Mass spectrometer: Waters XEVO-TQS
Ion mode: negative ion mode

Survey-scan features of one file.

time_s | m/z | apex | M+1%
489 | 255.584 | 5.5e7 | -
489 | 255.712 | 4.4e7 | -
489 | 255.840 | 4.2e7 | -
489 | 255.904 | 4.2e7 | -
489 | 255.968 | 3.7e7 | -
489 | 256.032 | 3.5e7 | -
489 | 812.685 | 2.7e7 | -
489 | 812.749 | 2.6e7 | -
489 | 232.607 | 2.5e7 | -
491 | 255.008 | 1.3e8 | -
491 | 255.072 | 1.3e8 | -
491 | 255.136 | 1.3e8 | -
491 | 255.200 | 1.3e8 | -
491 | 255.264 | 1.3e8 | -
491 | 377.322 | 7.8e7 | -
491 | 255.648 | 4.6e7 | -
491 | 585.851 | 4.2e7 | -
491 | 255.776 | 4.0e7 | -
491 | 585.787 | 3.8e7 | -
491 | 790.667 | 3.2e7 | -
491 | 790.539 | 3.2e7 | -
491 | 836.623 | 3.0e7 | -
491 | 836.559 | 2.7e7 | -
491 | 232.671 | 2.6e7 | -
491 | 377.898 | 2.6e7 | -
491 | 836.751 | 2.6e7 | -
493 | 377.002 | 9.7e7 | -
493 | 848.592 | 3.8e7 | -
493 | 848.720 | 3.6e7 | -
493 | 377.514 | 3.6e7 | -
493 | 848.784 | 3.6e7 | -
493 | 840.719 | 3.2e7 | -
493 | 848.400 | 3.2e7 | -
493 | 826.574 | 3.1e7 | -
493 | 826.638 | 3.1e7 | -
493 | 377.962 | 3.0e7 | -
493 | 826.766 | 3.0e7 | -
493 | 848.912 | 3.0e7 | -
493 | 826.702 | 2.9e7 | -
493 | 378.026 | 2.9e7 | -
